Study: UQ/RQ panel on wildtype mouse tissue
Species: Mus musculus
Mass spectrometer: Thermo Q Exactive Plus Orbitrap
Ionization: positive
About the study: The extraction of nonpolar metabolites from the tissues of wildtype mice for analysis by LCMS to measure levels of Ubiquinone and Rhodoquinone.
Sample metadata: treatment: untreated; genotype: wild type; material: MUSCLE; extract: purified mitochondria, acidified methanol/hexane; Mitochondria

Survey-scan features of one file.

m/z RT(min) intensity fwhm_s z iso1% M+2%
965.656 5.26 2.1e4 6 - - -
680.670 5.26 2.1e4 10 - - -
998.790 5.26 1.8e4 6 1 78 -
780.711 5.26 1.8e4 7 - - -
661.491 5.26 1.7e4 4 - - -
856.747 5.26 1.7e4 4 - - -
873.735 5.26 1.6e4 5 - - -
851.752 5.26 1.4e4 6 - - -
772.638 5.26 1.4e4 3 - - -
689.636 5.26 1.4e4 8 - - -
833.603 5.26 1.4e4 10 - - -
676.654 5.26 1.4e4 18 - - -
955.744 5.26 1.4e4 4 - - -
992.697 5.26 1.3e4 6 - - -
717.558 5.26 1.3e4 7 - - -
949.693 5.27 4.6e4 9 - - -
843.687 5.27 3.6e4 4 - - -
622.627 5.27 3.5e4 6 - - -
866.704 5.27 3.5e4 7 - - -
927.713 5.27 2.9e4 4 - - -
734.696 5.27 2.8e4 7 - - -
925.743 5.27 2.6e4 4 - - -
787.671 5.27 2.5e4 6 - - -
973.771 5.27 2.4e4 8 - - -
708.667 5.27 2.3e4 9 - - -
941.773 5.27 2.2e4 4 - - -
624.632 5.27 2.2e4 6 - - -
951.682 5.27 2.0e4 7 - - -
655.379 5.27 2.0e4 7 - - -
605.604 5.27 1.8e4 9 - - -
901.694 5.27 1.8e4 10 - - -
697.649 5.27 1.8e4 9 - - -
824.727 5.27 1.7e4 9 - - -
615.488 5.27 1.5e4 10 - - -
845.705 5.27 1.3e4 6 - - -
786.691 5.28 4.4e4 5 - - -
838.732 5.28 3.8e4 7 - - -
683.553 5.28 3.6e4 4 - - -
713.644 5.28 2.9e4 9 1 55 -
684.552 5.28 2.8e4 4 - - -
754.630 5.28 2.1e4 6 - - -
991.674 5.28 2.1e4 3 - - -
850.782 5.28 2.0e4 25 - - -
658.612 5.28 1.8e4 7 - - -
657.600 5.28 1.8e4 5 - - -
848.276 5.29 2.8e4 4 1 78 84
755.662 5.29 2.3e4 5 - - -
601.575 5.29 2.3e4 2 - - -
782.692 5.29 2.1e4 6 - - -
931.732 5.29 1.6e4 4 - - -
748.545 5.29 1.5e4 4 - - -
753.669 5.29 1.5e4 7 - - -
854.756 5.29 1.5e4 3 - - -
704.659 5.29 1.3e4 7 - - -
630.618 5.30 4.5e4 9 - - -
600.579 5.30 2.8e4 2 - - -
822.746 5.30 2.6e4 25 - - -
702.660 5.30 2.3e4 6 - - -
706.679 5.30 2.2e4 11 - - -
808.737 5.30 2.1e4 10 - - -
684.536 5.30 1.9e4 4 - - -
938.287 5.30 1.9e4 3 - - -
777.582 5.30 1.9e4 17 - - -
811.724 5.30 1.8e4 7 - - -
846.742 5.30 1.3e4 5 - - -
814.681 5.31 4.5e4 10 1 63 -
720.690 5.31 3.6e4 10 1 50 48
656.617 5.31 3.5e4 5 1 50 -
731.487 5.31 3.4e4 14 - - -
838.756 5.31 3.2e4 2 - - -
935.704 5.31 2.9e4 6 - - -
734.708 5.31 2.8e4 9 - - -
855.757 5.31 2.8e4 5 - - -
695.554 5.31 2.6e4 6 - - -
778.742 5.31 2.5e4 6 - - -
904.761 5.31 2.4e4 10 1 72 -
900.784 5.31 1.9e4 9 - - -
739.670 5.31 1.9e4 16 - - -
741.649 5.31 1.8e4 5 - - -
728.606 5.31 1.7e4 6 - - -
878.765 5.32 2.3e4 10 - - -
732.537 5.32 2.2e4 3 - - -
788.624 5.32 1.9e4 3 - - -
640.577 5.32 1.4e4 13 - - -
735.699 5.32 1.4e4 14 - - -
759.684 5.32 1.2e4 6 - - -
680.654 5.33 4.3e4 15 - - -
865.772 5.33 2.5e4 12 - - -
994.786 5.33 2.4e4 6 - - -
725.655 5.33 1.7e4 6 - - -
617.477 5.33 1.6e4 17 - - -
958.778 5.33 1.5e4 15 - - -
779.720 5.33 1.4e4 14 - - -
804.746 5.33 1.3e4 6 - - -
705.667 5.33 1.2e4 4 - - -
964.738 5.33 1.2e4 4 - - -
848.776 5.34 2.7e4 14 - - -
748.705 5.34 2.6e4 22 - - -
853.740 5.34 2.5e4 10 1 86 -
783.705 5.34 2.1e4 8 - - -
826.705 5.34 1.9e4 10 - - -
871.728 5.35 4.4e4 19 - - -
899.746 5.35 2.4e4 9 - - -
764.701 5.35 2.3e4 7 1 48 -
684.449 5.35 2.3e4 3 - - -
803.632 5.35 2.1e4 3 - - -
776.733 5.35 2.1e4 17 1 45 -
852.745 5.35 1.9e4 13 - - -
976.774 5.35 1.5e4 3 - - -
790.725 5.35 1.2e4 5 - - -
923.753 5.36 4.5e4 6 1 57 -
916.803 5.36 4.5e4 4 - - -
667.701 5.36 3.1e4 9 - - -
827.729 5.36 2.4e4 11 - - -
798.699 5.36 2.0e4 7 - - -
736.666 5.36 1.9e4 3 - - -
823.737 5.36 1.7e4 6 - - -
819.619 5.36 1.6e4 5 - - -
781.692 5.36 1.5e4 5 - - -
764.555 5.36 1.4e4 22 - - -
832.242 5.36 1.2e4 33 1 71 -
841.706 5.37 4.0e4 9 - - -
840.709 5.37 3.5e4 14 - - -
817.456 5.37 3.4e4 10 - - -
748.558 5.37 3.2e4 10 - - -
728.598 5.37 2.8e4 4 - - -
761.581 5.37 2.6e4 6 - - -
859.691 5.37 1.9e4 12 - - -
679.479 5.38 3.8e4 44 - - -
730.565 5.38 3.8e4 16 - - -
860.736 5.38 3.6e4 4 - - -
815.662 5.38 3.2e4 4 - - -
729.561 5.38 3.1e4 2 - - -
760.571 5.38 2.0e4 7 - - -
787.622 5.38 1.7e4 5 - - -
710.637 5.38 1.6e4 3 - - -
711.652 5.38 1.6e4 4 - - -
929.746 5.38 1.5e4 10 - - -
701.655 5.38 1.3e4 3 - - -
641.479 5.38 1.2e4 9 - - -
907.662 5.39 3.1e4 10 - - -
743.622 5.39 3.1e4 6 - - -
799.696 5.39 3.1e4 7 1 75 45
623.385 5.39 2.6e4 6 1 39 -
947.743 5.39 1.6e4 3 - - -
648.628 5.39 1.4e4 12 - - -
857.750 5.39 1.4e4 4 - - -
980.745 5.39 1.3e4 2 - - -
624.605 5.39 1.3e4 9 - - -
674.509 5.39 1.2e4 34 - - -
940.800 5.40 2.9e4 14 1 80 -
882.788 5.40 2.8e4 11 - - -
810.559 5.40 2.1e4 7 - - -
861.760 5.40 1.7e4 4 - - -
956.786 5.40 1.5e4 6 - - -
662.640 5.40 1.2e4 6 - - -
884.706 5.42 2.8e4 13 - - -
842.704 5.42 2.7e4 5 - - -
838.763 5.42 2.5e4 12 - - -
658.625 5.42 2.3e4 6 1 60 -
824.742 5.42 1.8e4 15 - - -
775.575 5.42 1.8e4 54 - - -
681.669 5.42 1.6e4 14 - - -
781.705 5.42 1.6e4 9 - - -
736.683 5.42 1.5e4 22 - - -
780.693 5.42 1.4e4 4 - - -
829.724 5.43 3.1e4 15 1 46 -
856.761 5.44 3.1e4 10 - - -
661.497 5.44 2.3e4 23 - - -
995.802 5.44 2.3e4 2 - - -
880.759 5.44 2.1e4 6 - - -
806.748 5.44 2.0e4 10 1 53 -
640.663 5.44 1.8e4 14 - - -
762.704 5.44 1.3e4 8 - - -
783.693 5.44 1.3e4 23 - - -
697.559 5.45 4.4e4 6 1 56 -
836.739 5.45 4.4e4 10 1 67 -
841.693 5.45 4.4e4 15 - - -
634.649 5.45 3.7e4 9 1 34 -
828.708 5.45 3.1e4 14 - - -
635.462 5.45 3.0e4 80 - - -
608.643 5.45 3.0e4 3 - - -
971.765 5.45 2.3e4 4 - - -
989.692 5.45 2.2e4 3 - - -
979.717 5.45 2.2e4 6 - - -
669.620 5.45 2.1e4 12 - - -
848.787 5.45 2.0e4 6 - - -
661.642 5.45 1.9e4 19 - - -
760.577 5.45 1.8e4 10 - - -
757.673 5.45 1.7e4 14 - - -
873.751 5.45 1.5e4 5 - - -
804.738 5.45 1.4e4 8 - - -
733.553 5.45 1.3e4 4 - - -
891.787 5.46 2.7e4 3 - - -
934.837 5.46 2.3e4 6 - - -
998.795 5.46 2.2e4 9 - - -
917.790 5.46 2.1e4 2 - - -
717.554 5.46 1.6e4 16 - - -
798.714 5.46 1.5e4 5 - - -
901.756 5.46 1.4e4 4 - - -
756.681 5.46 1.4e4 8 - - -
687.412 5.46 1.4e4 5 - - -
743.639 5.46 1.3e4 4 - - -
879.609 5.46 1.3e4 6 - - -
997.806 5.46 1.2e4 12 - - -
751.699 5.46 1.2e4 5 - - -
609.636 5.46 1.2e4 2 - - -
854.733 5.47 1.9e4 18 - - -
672.627 5.47 1.8e4 6 - - -
673.634 5.47 1.3e4 7 1 69 -
784.690 5.47 1.3e4 4 - - -
911.706 5.48 4.1e4 10 - - -
710.509 5.48 3.6e4 12 - - -
694.676 5.48 3.2e4 10 1 37 -
993.691 5.48 3.0e4 8 - - -
940.768 5.48 2.7e4 5 - - -
935.692 5.48 2.5e4 9 - - -
732.538 5.48 1.9e4 14 - - -
749.552 5.48 1.2e4 6 - - -
746.693 5.48 1.2e4 22 - - -
909.686 5.49 4.5e4 31 - - -
975.758 5.49 3.2e4 12 - - -
764.710 5.49 2.6e4 12 - - -
878.771 5.49 2.6e4 11 - - -
811.721 5.49 2.2e4 13 - - -
760.569 5.49 1.9e4 7 - - -
601.459 5.49 1.9e4 7 - - -
655.380 5.49 1.9e4 26 - - -
976.738 5.49 1.8e4 4 - - -
749.707 5.49 1.7e4 27 - - -
811.549 5.49 1.6e4 7 - - -
619.434 5.49 1.4e4 7 - - -
734.696 5.49 1.4e4 4 - - -
908.245 5.49 1.3e4 6 - - -
840.559 5.49 1.2e4 6 - - -
909.247 5.49 1.2e4 4 1 63 -
777.734 5.49 1.2e4 4 - - -
790.735 5.49 1.2e4 8 - - -
774.719 5.49 1.2e4 7 1 65 -
608.391 5.49 1.2e4 9 - - -
823.743 5.49 1.2e4 7 - - -
913.666 5.50 4.2e4 3 - - -
871.713 5.50 3.8e4 9 - - -
883.678 5.50 3.7e4 10 - - -
928.771 5.50 1.9e4 7 - - -
834.767 5.50 1.5e4 8 - - -
820.759 5.50 1.5e4 3 - - -
943.717 5.50 1.3e4 6 - - -
908.810 5.51 3.0e4 10 - - -
934.824 5.51 2.9e4 5 - - -
940.701 5.51 2.9e4 4 - - -
904.776 5.51 2.5e4 3 - - -
879.763 5.51 2.2e4 9 - - -
808.737 5.51 1.3e4 6 - - -
748.718 5.52 2.3e4 15 - - -
629.499 5.52 1.8e4 24 - - -
852.746 5.52 1.6e4 4 - - -
741.670 5.52 1.4e4 18 - - -
763.551 5.52 1.3e4 14 - - -
679.677 5.53 3.6e4 6 - - -
858.677 5.53 2.3e4 15 - - -
680.672 5.53 2.1e4 5 - - -
880.774 5.53 2.0e4 6 - - -
673.525 5.53 1.8e4 18 - - -
687.431 5.53 1.8e4 6 - - -
766.709 5.53 1.5e4 9 - - -
733.544 5.53 1.3e4 20 - - -
789.608 5.53 1.3e4 13 - - -
815.659 5.54 3.5e4 10 - - -
941.702 5.54 2.6e4 6 - - -
661.509 5.54 2.2e4 6 - - -
876.802 5.54 2.0e4 9 - - -
953.731 5.54 2.0e4 5 - - -
976.767 5.54 1.5e4 4 - - -
915.794 5.54 1.5e4 3 - - -
647.421 5.54 1.4e4 3 - - -
765.710 5.54 1.2e4 7 - - -
683.634 5.56 2.9e4 10 1 43 52
656.518 5.56 1.9e4 9 - - -
710.511 5.57 3.4e4 60 - - -
927.727 5.57 2.8e4 9 - - -
806.766 5.57 2.0e4 10 - - -
855.738 5.57 2.0e4 4 - - -
951.722 5.58 4.5e4 6 1 65 -
638.648 5.58 2.6e4 9 - - -
655.495 5.58 2.1e4 15 - - -
717.429 5.58 2.1e4 5 1 46 -
810.560 5.58 2.1e4 4 - - -
878.797 5.58 1.8e4 5 - - -
659.509 5.58 1.8e4 52 - - -
617.469 5.58 1.7e4 15 - - -
858.664 5.58 1.4e4 5 - - -
657.499 5.58 1.3e4 14 - - -
757.462 5.58 1.2e4 21 - - -
762.560 5.59 2.7e4 46 - - -
966.726 5.59 2.3e4 4 - - -
940.768 5.59 2.1e4 12 - - -
687.413 5.59 1.8e4 24 - - -
713.562 5.59 1.6e4 4 - - -
931.672 5.59 1.6e4 8 - - -
879.612 5.59 1.4e4 6 - - -
863.623 5.60 3.9e4 10 1 48 -
891.654 5.60 2.9e4 9 - - -
821.654 5.60 2.1e4 4 - - -
769.611 5.60 1.9e4 4 1 75 -
738.538 5.60 1.7e4 8 - - -
714.555 5.60 1.2e4 7 - - -
838.617 5.60 1.2e4 4 - - -
816.713 5.61 3.9e4 8 - - -
628.604 5.61 3.7e4 7 1 39 -
848.649 5.61 2.4e4 4 - - -
711.586 5.61 2.3e4 4 - - -
890.662 5.61 2.2e4 4 - - -
696.649 5.61 2.2e4 12 - - -
712.586 5.61 1.7e4 4 - - -
776.754 5.61 1.7e4 8 - - -
756.672 5.61 1.3e4 5 - - -
857.742 5.61 1.3e4 2 - - -
889.638 5.62 4.3e4 6 - - -
970.791 5.62 4.0e4 7 1 66 -
917.675 5.62 3.9e4 10 - - -
844.738 5.62 2.9e4 14 - - -
764.692 5.62 2.2e4 6 - - -
750.728 5.62 2.2e4 20 - - -
854.751 5.62 1.5e4 6 - - -
691.677 5.62 1.4e4 6 - - -
976.731 5.63 2.0e4 4 - - -
827.726 5.63 1.5e4 5 - - -
786.598 5.63 1.3e4 9 - - -
810.717 5.63 1.3e4 7 - - -
725.678 5.63 1.3e4 17 - - -
991.721 5.63 1.3e4 6 1 77 -
733.701 5.63 1.2e4 6 - - -
866.796 5.64 3.7e4 13 - - -
975.750 5.64 2.6e4 10 - - -
755.691 5.64 2.6e4 14 - - -
850.792 5.64 2.1e4 4 - - -
760.580 5.64 2.1e4 10 - - -
792.752 5.64 1.8e4 20 1 50 56
787.622 5.64 1.8e4 13 - - -
825.735 5.64 1.7e4 7 - - -
695.634 5.64 1.6e4 7 - - -
809.593 5.64 1.5e4 4 - - -
647.430 5.64 1.5e4 5 - - -
757.461 5.64 1.3e4 5 - - -
854.585 5.64 1.3e4 10 - - -
811.566 5.64 1.2e4 9 - - -
785.590 5.64 1.2e4 3 - - -
997.820 5.64 1.2e4 8 - - -
675.507 5.64 1.2e4 4 - - -
905.631 5.64 1.2e4 7 - - -
787.634 5.65 1.7e4 6 - - -
834.739 5.65 1.6e4 5 - - -
765.693 5.65 1.5e4 6 - - -
673.648 5.65 1.4e4 4 - - -
770.622 5.65 1.3e4 7 - - -
764.562 5.65 1.2e4 12 - - -
943.700 5.66 2.3e4 4 - - -
880.770 5.66 1.7e4 11 - - -
865.654 5.66 1.6e4 5 - - -
713.449 5.66 1.5e4 6 - - -
778.740 5.66 1.5e4 5 - - -
639.666 5.66 1.3e4 5 - - -
782.707 5.66 1.2e4 15 - - -
937.713 5.67 2.6e4 12 - - -
748.553 5.67 2.1e4 24 - - -
942.696 5.67 1.9e4 13 - - -
881.769 5.67 1.6e4 19 - - -
939.750 5.68 2.5e4 6 - - -
857.773 5.68 1.8e4 4 - - -
855.745 5.68 1.8e4 22 - - -
664.654 5.68 1.6e4 10 - - -
652.663 5.68 1.6e4 6 - - -
879.593 5.68 1.6e4 9 - - -
968.696 5.68 1.5e4 6 - - -
902.689 5.68 1.4e4 9 - - -
693.452 5.68 1.3e4 9 - - -
798.711 5.68 1.2e4 5 - - -
837.594 5.68 1.2e4 5 - - -
914.783 5.69 4.4e4 12 1 35 -
913.724 5.69 3.6e4 19 - - -
935.698 5.69 2.8e4 13 - - -
917.804 5.69 2.8e4 6 - - -
883.667 5.69 2.5e4 4 - - -
889.656 5.69 2.3e4 4 - - -
887.706 5.69 2.2e4 8 - - -
700.558 5.69 1.8e4 9 - - -
952.754 5.69 1.7e4 7 - - -
932.798 5.69 1.6e4 4 - - -
762.714 5.69 1.3e4 5 - - -
840.760 5.69 1.2e4 9 - - -
756.681 5.69 1.2e4 7 - - -
889.782 5.70 2.7e4 7 - - -
696.658 5.70 2.0e4 8 - - -
776.744 5.70 1.7e4 26 - - -
908.777 5.70 1.4e4 4 - - -
652.651 5.70 1.3e4 11 1 66 -
811.561 5.70 1.3e4 4 - - -
845.729 5.71 4.3e4 10 - - -
679.463 5.71 4.2e4 4 - - -
